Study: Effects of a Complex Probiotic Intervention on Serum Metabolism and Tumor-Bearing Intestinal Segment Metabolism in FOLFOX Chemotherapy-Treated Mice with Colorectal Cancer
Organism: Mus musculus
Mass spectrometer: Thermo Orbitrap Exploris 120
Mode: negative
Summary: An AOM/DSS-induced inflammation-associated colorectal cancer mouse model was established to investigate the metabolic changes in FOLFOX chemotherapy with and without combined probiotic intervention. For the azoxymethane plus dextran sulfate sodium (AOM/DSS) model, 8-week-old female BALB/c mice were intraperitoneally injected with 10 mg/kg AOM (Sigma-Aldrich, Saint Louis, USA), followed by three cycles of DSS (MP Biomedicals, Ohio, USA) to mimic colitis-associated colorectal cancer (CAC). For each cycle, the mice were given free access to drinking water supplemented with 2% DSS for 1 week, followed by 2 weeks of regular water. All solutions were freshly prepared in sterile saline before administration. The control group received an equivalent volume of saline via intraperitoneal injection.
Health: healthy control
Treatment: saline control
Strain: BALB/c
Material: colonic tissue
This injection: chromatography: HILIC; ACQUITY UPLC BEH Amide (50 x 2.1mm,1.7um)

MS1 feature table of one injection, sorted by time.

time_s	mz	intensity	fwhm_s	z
112	610.296	1.2e6	4	-
112	325.041	7.8e5	3	-
112	959.642	7.4e5	3	-
112	779.588	6.4e5	3	-
112	777.574	5.5e5	4	1
112	405.203	5.1e5	5	-
112	87.616	4.6e5	3	-
112	392.032	4.5e5	10	-
112	806.511	4.4e5	5	-
112	458.265	3.8e5	4	-
112	414.125	3.7e5	4	-
112	580.250	3.7e5	3	-
112	469.077	3.6e5	5	-
112	84.009	3.3e5	34	-
112	268.030	3.1e5	8	-
112	630.361	3.0e5	3	-
112	261.090	2.9e5	3	-
112	227.066	2.8e5	9	-
112	115.998	2.6e5	34	-
112	243.001	2.3e5	10	-
112	294.031	2.1e5	3	-
112	674.387	1.2e6	3	-
112	325.105	1.2e6	4	1
112	521.259	9.9e5	3	-
112	845.540	8.6e5	3	-
112	807.499	8.3e5	3	1
112	760.511	8.3e5	3	1
112	309.941	3.6e5	9	-
112	931.612	3.0e5	4	-
112	459.100	2.8e5	17	-
112	211.013	2.8e5	11	-
112	548.224	2.8e5	3	-
112	370.016	2.6e5	6	-
112	395.032	2.3e5	9	-
112	759.515	2.2e5	7	-
112	421.039	1.9e5	5	-
112	272.070	1.7e5	7	-
112	126.030	1.5e5	3	-
113	676.331	2.0e6	3	1
113	352.123	1.6e6	9	1
113	441.088	1.5e6	3	-
113	281.050	1.3e6	9	-
113	690.346	1.2e6	3	-
113	241.057	9.2e5	3	-
113	580.360	9.1e5	3	-
113	263.039	9.0e5	3	-
113	790.434	8.0e5	3	-
113	809.513	7.9e5	3	-
113	402.042	7.7e5	9	-
113	130.014	6.7e5	20	-
113	646.356	5.3e5	3	-
113	728.361	4.8e5	3	-
113	702.346	4.7e5	3	-
113	352.049	4.4e5	4	-
113	548.294	3.7e5	4	-
113	78.263	3.6e5	3	-
113	366.104	2.8e5	3	-
113	718.380	2.6e5	4	-
113	251.951	2.3e5	5	-
113	248.972	1.7e5	3	-
114	303.049	1.4e6	4	-
114	687.185	1.4e6	3	1
114	557.134	1.1e6	4	-
114	478.096	1.1e6	3	-
114	998.457	8.8e5	3	-
114	594.410	5.0e5	3	-
114	247.013	4.8e5	3	-
114	235.108	4.4e5	4	-
114	1056.620	4.1e5	3	-
114	261.045	4.0e5	7	-
114	352.088	2.7e5	3	-
114	379.085	1.8e6	5	1
114	762.402	1.7e6	3	1
114	571.128	1.7e6	3	-
114	658.392	1.2e6	5	1
114	1071.312	1.1e6	3	1
114	395.059	1.0e6	5	1
114	632.341	9.5e5	5	1
114	135.032	8.6e5	5	-
114	573.104	8.4e5	3	-
114	1030.481	7.4e5	3	-
114	746.176	6.8e5	3	-
114	825.214	5.9e5	3	-
114	622.407	5.4e5	3	-
114	305.046	5.2e5	3	-
114	841.189	4.8e5	3	-
114	852.434	4.7e5	3	-
114	592.395	4.2e5	4	-
114	557.318	3.6e5	7	-
114	637.307	3.4e5	3	-
114	1105.516	3.2e5	3	-
114	647.163	2.5e5	3	-
115	190.051	2.3e6	6	-
115	221.011	1.4e6	5	-
115	217.011	1.3e6	6	-
115	115.021	7.8e5	4	-
115	307.033	6.6e5	4	-
115	746.371	5.3e5	3	-
115	810.417	5.2e5	3	-
115	672.333	4.1e5	3	-
